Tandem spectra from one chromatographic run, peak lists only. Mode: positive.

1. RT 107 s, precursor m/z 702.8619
               m/e relative abundance
           90.9769                 85
          158.9638                164
          226.9509               1000
          294.9377                 60
          362.9253                171
          430.9128                 38

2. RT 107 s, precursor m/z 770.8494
               m/e relative abundance
           90.9769                 97
          158.9637                159
          226.9509               1000
          294.9380                 58
          362.9259                211
          430.9124                 83

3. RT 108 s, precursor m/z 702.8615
               m/e relative abundance
           90.9772                 92
          158.9639                139
          226.9509               1000
          242.9238                 31
          294.9376                 60
          362.9259                187
          430.9136                 52

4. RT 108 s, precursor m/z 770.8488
               m/e relative abundance
           55.9908                 45
          150.0071                 42
          158.9639                130
          208.2171                 47
          226.9512               1000
          294.9389                 94
          362.9250                198
          395.0782                 52
          430.9112                 96
          519.2996                 48
          722.1190                 55

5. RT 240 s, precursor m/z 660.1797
               m/e relative abundance
           97.0286                 45
          129.0544                141
          135.0438                 36
          163.0386               1000
          164.0420                341
          165.0442                143
          325.0911                209
          326.0938                146
          327.0965                161
          349.0846                 33
          387.0731                 31
          415.0655                 32
          429.0954                 34
          505.1179                 64
          514.1223                 87
          533.0939                107
          551.1057                323
          552.1080                 38
          587.1515                144
          587.6462                 41
          660.1725                106

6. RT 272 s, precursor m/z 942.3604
               m/e relative abundance
          137.0596                184
          151.0387                309
          165.0543               1000
          187.0757                 69
          189.0907                 42
          193.0490                 96
          207.0650                 42
          211.0600                 33
          217.0851                 78
          225.0753                145
          291.1003                 49
          295.0810                 46
          311.1273                 97
          323.1274                160
          325.1432                 34
          341.1375                375
          369.1177                 40

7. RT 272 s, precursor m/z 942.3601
               m/e relative abundance
          137.0596                226
          151.0389                314
          165.0543               1000
          187.0750                 64
          189.0900                 36
          193.0497                128
          217.0854                 71
          225.0759                128
          291.0999                 53
          295.0814                 42
          311.1265                 80
          323.1283                152
          325.1431                 42
          341.1383                375

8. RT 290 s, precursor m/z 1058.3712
               m/e relative abundance
           83.0497                 66
          111.0440                 73
          151.0381                138
          153.0550                 38
          163.0387               1000
          165.0542                684
          177.0546                 49
          193.0494                 70
          207.0650                 50
          225.0749                131
          261.0744                 40
          275.0921                 66
          311.7272                 32
          317.1001                 49
          325.0907                294
          353.1246                 43
          371.1339                 36
          845.3894                 34

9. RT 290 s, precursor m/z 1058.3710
               m/e relative abundance
           83.0496                 60
          111.0441                 77
          151.0385                201
          163.0387               1000
          165.0543                829
          177.0541                 53
          193.0491                 80
          207.0652                 33
          225.0754                139
          257.0795                 37
          261.0750                 52
          275.0911                106
          279.0865                 33
          317.1019                 43
          325.0910                332
          339.1084                 32
          353.1233                 57
          371.1344                 41

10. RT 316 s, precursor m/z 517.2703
               m/e relative abundance
          146.0601                 67
          161.0589                 39
          162.0663                 42
          188.0701                256
          300.1953                454
          330.1661                 54
          330.2056               1000
          367.9538                 37
          476.1394                 34
          517.2679                470

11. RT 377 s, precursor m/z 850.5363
               m/e relative abundance
           87.9619                 37
           89.0600                221
          133.0860                162
          199.1326               1000
          390.3908                 40
          391.3188                 39
          830.5510                 39

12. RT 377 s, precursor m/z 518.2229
               m/e relative abundance
           52.9381                 39
          119.0339                 81
          135.9984                 46
          151.0387                448
          151.0496                 60
          165.0545                216
          175.0229                280
          193.0488                159
          199.1663                 47
          211.0595                130
          211.8584                 56
          225.0755                111
          231.0858               1000
          337.7085                 52
          428.2874                 62
          433.8658                 53
          441.1402                 73
          518.2202                 57

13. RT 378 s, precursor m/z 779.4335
               m/e relative abundance
           56.0125                 47
           98.9844                631
          109.0287                218
          127.0389                655
          145.0493                214
          155.0102                256
          160.8918                 67
          173.0207               1000
          183.0050                752
          207.0052                125
          225.0156                220
          245.0408                 68
          263.0317                139
          281.0397                278
          291.2277                 71
          299.0528                303
          317.0630                180
          381.3496                 78
          670.8286                 75
          745.7096                127

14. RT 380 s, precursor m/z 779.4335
               m/e relative abundance
           98.9844                580
          109.0285                195
          124.8767                 47
          127.0389                622
          145.0493                323
          150.0566                 52
          155.0102                219
          173.0207               1000
          183.0049                787
          207.0045                120
          225.0157                210
          263.0311                147
          281.0423                284
          299.0516                361
          317.0624                188
          376.3289                 50
          381.3499                 65
          409.3461                108
          427.3569                101
          459.0205                 55
          552.5593                 52
          768.6875                 60

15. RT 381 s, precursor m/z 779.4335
               m/e relative abundance
           98.9844                826
          109.0283                308
          124.9166                 52
          127.0389                689
          145.0490                308
          155.0102                229
          173.0204               1000
          183.0049                748
          183.0637                 64
          193.8677                 53
          207.0052                129
          225.0154                147
          263.0316                186
          281.0423                265
          299.0515                414
          317.0621                167
          336.2801                 53
          381.3497                100
          409.3462                 86
          427.3577                 55
          728.3768                 58
          745.6310                111

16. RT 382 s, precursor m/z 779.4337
               m/e relative abundance
           98.9844                799
          109.0283                257
          127.0388                743
          145.0493                242
          155.0100                200
          173.0207               1000
          183.0050                761
          207.0053                146
          215.0337                 58
          225.0155                246
          263.0312                206
          281.0415                315
          299.0528                435
          317.0623                140
          381.3522                 73
          409.3482                 92
          427.3564                124
          517.1049                 55
          656.5294                 50
          745.5134                 99
          745.6451                 87
          745.8215                 77

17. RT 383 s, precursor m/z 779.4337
               m/e relative abundance
           98.9843                661
          109.0282                268
          127.0388                654
          145.0491                207
          155.0098                251
          173.0207               1000
          183.0049                703
          207.0046                114
          225.0158                215
          263.0303                183
          281.0417                273
          299.0517                415
          304.7801                 38
          317.0637                156
          381.3468                 41
          409.3459                 56
          427.3557                106
          430.1536                 33
          622.5466                 35
          643.5709                 36
          745.6810                 62
          764.5785                 37

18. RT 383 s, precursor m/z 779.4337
               m/e relative abundance
           98.9844                613
          109.0284                224
          127.0390                657
          145.0489                292
          155.0101                238
          173.0206               1000
          183.0049                598
          207.0051                 99
          225.0152                232
          263.0312                162
          272.9774                 44
          281.0415                268
          299.0518                306
          317.0625                144
          337.6838                 44
          381.3496                 66
          398.0755                 41
          409.3433                 70
          427.3558                 92
          619.7202                 41
          670.8624                 39
          745.5919                 62

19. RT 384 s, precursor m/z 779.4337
               m/e relative abundance
           98.9844                724
          109.0287                263
          127.0389                722
          145.0491                285
          155.0100                276
          173.0206               1000
          183.0051                637
          207.0043                 73
          225.0148                237
          245.0417                 40
          263.0305                137
          281.0412                312
          299.0523                461
          317.0627                203
          350.2949                 47
          361.1524                 41
          381.3512                134
          409.3455                133
          427.3539                 97
          632.7027                 38
          715.9747                 42
          759.2968                 42

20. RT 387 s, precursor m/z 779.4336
               m/e relative abundance
           81.0341                 31
           98.9844                744
          109.0286                267
          127.0389                614
          145.0494                325
          155.0107                245
          171.0047                 36
          173.0208               1000
          183.0051                650
          183.0656                 36
          207.0054                153
          225.0163                220
          263.0311                134
          281.0412                276
          299.0526                346
          317.0626                178
          381.3514                 72
          409.3467                 91
          427.3568                 58
          534.5057                 37
          745.6524                 63

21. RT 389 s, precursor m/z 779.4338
               m/e relative abundance
           98.9844                648
          109.0284                241
          127.0389                674
          145.0494                250
          155.0099                242
          173.0207               1000
          183.0051                564
          207.0051                101
          215.0324                 36
          225.0155                218
          263.0314                106
          281.0418                264
          299.0519                365
          317.0627                136
          337.6832                 42
          357.1639                 39
          381.3503                 74
          409.3463                108
          427.3573                 91
          501.3902                 40
          607.1123                 38
          745.6815                 47

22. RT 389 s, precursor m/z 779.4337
               m/e relative abundance
           98.9844                577
          109.0285                257
          127.0390                597
          145.0491                294
          155.0101                227
          173.0206               1000
          183.0050                592
          207.0054                108
          225.0152                177
          225.2577                 32
          232.1630                 32
          263.0309                148
          281.0417                275
          299.0524                376
          317.0616                151
          317.7508                 31
          381.3528                 43
          409.3479                101
          427.3566                 96
          694.9456                 35
          745.7460                 57

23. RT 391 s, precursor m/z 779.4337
               m/e relative abundance
           75.0441                 39
           98.9843                655
          103.0090                 34
          109.0287                294
          127.0388                741
          145.0495                326
          155.0103                241
          173.0207               1000
          183.0051                767
          207.0050                119
          225.0151                293
          263.0314                136
          267.7981                 34
          281.0412                267
          299.0519                395
          317.0649                190
          337.6885                 37
          381.3494                 83
          409.3464                117
          427.3558                118
          685.5523                 38
          745.7086                 38

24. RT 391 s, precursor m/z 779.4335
               m/e relative abundance
           98.9843                719
          109.0286                286
          127.0388                718
          145.0493                292
          155.0099                196
          173.0207               1000
          183.0050                752
          197.0196                 39
          199.1314                 35
          207.0051                162
          225.0151                214
          263.0317                182
          281.0411                417
          299.0523                402
          317.0631                163
          337.6793                 42
          381.3512                127
          409.3434                121
          427.3561                 68
          435.7847                 38
          708.0300                 49
          745.7221                 85

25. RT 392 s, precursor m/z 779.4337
               m/e relative abundance
           98.9844                679
          109.0284                244
          127.0389                576
          145.0493                266
          155.0100                234
          173.0208               1000
          183.0050                635
          183.0652                 37
          207.0050                 96
          225.0160                178
          263.0295                203
          273.0038                 34
          281.0417                281
          299.0523                399
          317.0637                133
          337.6636                 58
          381.3503                107
          409.3458                 81
          427.3575                109
          637.5482                 32
          681.0796                 33
          745.8027                 34

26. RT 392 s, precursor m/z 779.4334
               m/e relative abundance
           81.0338                 36
           98.9844                691
          109.0285                260
          127.0388                638
          145.0491                283
          155.0100                262
          173.0207               1000
          183.0049                638
          183.0656                 35
          207.0055                146
          225.0156                221
          263.0304                124
          272.9979                 35
          281.0412                284
          299.0519                354
          317.0637                160
          337.6561                 55
          381.3503                 68
          409.3460                 99
          427.3569                 97
          593.0850                 34
          745.6751                 48

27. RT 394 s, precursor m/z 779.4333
               m/e relative abundance
           98.9843                666
          109.0283                270
          127.0388                662
          145.0491                275
          155.0100                259
          173.0206               1000
          183.0049                759
          183.0662                 31
          207.0051                134
          225.0157                200
          245.0424                 37
          263.0306                201
          281.0416                319
          299.0514                439
          317.0625                198
          351.7002                 31
          381.3541                 75
          409.3452                 66
          427.3545                 83
          487.4245                 31
          745.7199                 50
          755.0623                 32

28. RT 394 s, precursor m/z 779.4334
               m/e relative abundance
           98.9844                814
           99.0446                 47
          109.0285                286
          127.0389                683
          136.9992                 34
          145.0490                300
          155.0099                189
          173.0205               1000
          183.0048                715
          207.0042                108
          225.0151                282
          263.0320                135
          281.0410                319
          299.0521                447
          317.0626                231
          337.6558                118
          381.3502                 59
          403.8504                 36
          409.3462                 91
          427.3553                 91
          428.2853                 60
          745.6835                 55

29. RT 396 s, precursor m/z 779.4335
               m/e relative abundance
           98.9844                610
          109.0287                278
          127.0388                542
          145.0495                259
          155.0100                231
          173.0207               1000
          183.0050                769
          207.0049                102
          225.0148                229
          263.0320                122
          281.0414                355
          299.0523                367
          317.0628                160
          337.6593                 88
          337.7159                 42
          381.3528                 81
          409.3466                 98
          427.3573                100
          455.1339                 42
          518.4140                 43
          683.4493                 38
          745.7195                 83

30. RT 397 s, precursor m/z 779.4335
               m/e relative abundance
           98.9844                740
          109.0286                226
          127.0389                825
          145.0490                323
          155.0096                260
          173.0206               1000
          183.0049                834
          183.0661                 56
          207.0049                115
          225.0153                162
          263.0310                165
          273.0017                 50
          281.0419                314
          299.0519                491
          317.0627                182
          337.6578                140
          337.7274                 56
          381.3532                 88
          409.3451                 84
          427.3541                 78
          428.2700                 62
          745.6953                 81

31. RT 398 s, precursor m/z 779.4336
               m/e relative abundance
           98.9844                691
          109.0283                257
          127.0388                689
          145.0494                331
          155.0103                247
          173.0208               1000
          183.0049                651
          207.0043                 98
          225.0151                197
          263.0311                133
          281.0412                284
          299.0525                379
          317.0622                197
          337.6597                118
          337.7181                 45
          381.3510                109
          409.3469                 72
          427.3572                 90
          471.8387                 46
          745.7985                 99

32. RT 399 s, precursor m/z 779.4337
               m/e relative abundance
           82.8688                 43
           98.9844                596
           99.0443                 47
          109.0284                256
          127.0388                636
          145.0492                246
          155.0103                240
          173.0205               1000
          183.0051                590
          207.0054                113
          225.0154                203
          263.0311                161
          281.0418                280
          299.0521                501
          317.0632                179
          337.6573                156
          381.3503                 64
          409.3454                 99
          427.3555                 71
          548.0656                 39
          745.7607                 72
          745.9031                 67

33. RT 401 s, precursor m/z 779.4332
               m/e relative abundance
           81.0340                 48
           98.9845                656
          109.0286                255
          127.0388                540
          145.0494                189
          155.0098                248
          173.0207               1000
          183.0048                655
          207.0052                 86
          225.0153                174
          263.0308                147
          273.0148                 56
          281.0420                213
          299.0516                270
          317.0608                141
          325.2203                 49
          337.6607                136
          381.3503                 82
          409.3475                 79
          427.3579                 95
          428.3080                 51
          745.7537                 82

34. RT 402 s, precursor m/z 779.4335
               m/e relative abundance
           98.9844                586
          109.0284                288
          127.0388                676
          145.0491                262
          155.0111                232
          173.0206               1000
          183.0048                681
          207.0052                101
          225.0158                250
          263.0315                181
          281.0417                315
          299.0518                411
          317.0638                195
          337.6775                 85
          381.3510                 85
          409.3470                 79
          745.6138                 67

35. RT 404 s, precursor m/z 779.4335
               m/e relative abundance
           94.1090                 62
           98.9843                612
          109.0287                265
          127.0389                735
          145.0495                266
          155.0101                236
          173.0207               1000
          183.0048                552
          207.0046                103
          225.0152                212
          263.0304                 87
          281.0418                312
          299.0533                260
          317.0623                162
          334.1733                 68
          337.6780                155
          337.7461                 69
          381.3506                 83
          409.3474                 78
          427.3593                104
          745.6216                 86
          759.6466                 74

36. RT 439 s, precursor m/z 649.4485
               m/e relative abundance
           82.8673                 76
          112.9055                 72
          132.1317                 70
          134.0953                 66
          163.0489                 73
          174.8876                 68
          177.0880                917
          191.8997                 62
          193.1199                337
          207.0984                415
          223.1297               1000
          251.2590                 60
          253.1406                514
          337.6866                 70
          541.9993                 79

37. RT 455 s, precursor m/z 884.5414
               m/e relative abundance
          473.1946                 28
          474.2036                 34
          502.2307                 13
          506.2311                 30
          517.2258                 26
          530.2313                 13
          533.2165                190
          534.2218                 91
          545.2169                320
          546.2241                 30
          547.2321                146
          548.2340                 72
          562.2566                 58
          573.2137                 23
          574.2175                 39
          605.2374                335
          606.2455                303
          607.2520                146
          608.2567                 94
          852.5150                 83
          856.5402                 31
          884.5410               1000

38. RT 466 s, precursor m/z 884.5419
               m/e relative abundance
          473.1963                 36
          474.2069                 31
          506.2316                 15
          517.2238                 31
          530.2292                 17
          533.2172                173
          534.2244                 86
          545.2176                344
          546.2217                 23
          547.2328                165
          548.2355                 89
          562.2557                 60
          573.2136                 19
          574.2188                 40
          579.2562                 16
          605.2382                346
          606.2449                287
          607.2538                128
          608.2573                135
          852.5156                 63
          856.5493                 25
          884.5416               1000

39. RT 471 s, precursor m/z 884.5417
               m/e relative abundance
          473.1961                 28
          474.2033                 36
          506.2281                 25
          517.2253                 29
          530.2295                 27
          533.2164                156
          534.2240                 70
          545.2173                302
          546.2252                 23
          547.2319                143
          548.2365                 75
          562.2562                 62
          573.2128                 20
          574.2159                 40
          579.2548                 12
          605.2383                304
          606.2455                276
          607.2534                126
          608.2570                110
          852.5110                 55
          856.5492                 16
          884.5416               1000

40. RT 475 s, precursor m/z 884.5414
               m/e relative abundance
          473.1955                 29
          474.2044                 32
          506.2292                 22
          517.2224                 28
          530.2288                 26
          533.2166                150
          534.2249                 93
          545.2178                295
          546.2217                 24
          547.2321                163
          548.2349                 89
          562.2574                 48
          573.2114                 15
          574.2191                 32
          605.2379                323
          606.2454                268
          607.2520                158
          608.2574                127
          746.7240                 12
          852.5170                 60
          856.5453                 24
          884.5412               1000

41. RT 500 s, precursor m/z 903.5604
               m/e relative abundance
          217.9482                 32
          481.4178                 33
          503.2427                198
          520.2452                 37
          521.2525                146
          531.2326                 35
          537.2504                427
          538.2567                465
          547.2308                162
          564.2326                 47
          565.2433                519
          581.2741                164
          593.2375                 66
          597.2706                 42
          606.2482                136
          607.2539                532
          624.2549                210
          625.2635               1000
          827.5540                 36
          885.5512                176
          903.5582                549

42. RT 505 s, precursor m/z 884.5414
               m/e relative abundance
          473.1935                 35
          474.2058                 28
          506.2288                 18
          517.2210                 20
          530.2292                 32
          533.2170                175
          534.2254                 58
          545.2173                304
          546.2221                 34
          547.2328                212
          548.2361                104
          562.2595                 61
          573.2117                 15
          574.2200                 34
          579.2604                 28
          605.2385                312
          606.2458                290
          607.2544                188
          608.2579                160
          852.5187                 52
          856.5352                 33
          884.5405               1000

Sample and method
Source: Osmanthus fragrans
Instrument: Orbitrap Fusion
Study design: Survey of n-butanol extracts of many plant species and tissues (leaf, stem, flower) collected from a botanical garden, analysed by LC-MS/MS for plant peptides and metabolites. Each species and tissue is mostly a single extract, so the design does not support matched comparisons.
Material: stem
Setting: botanical garden, adult live plants
Project: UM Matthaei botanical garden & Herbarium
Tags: Plant peptides
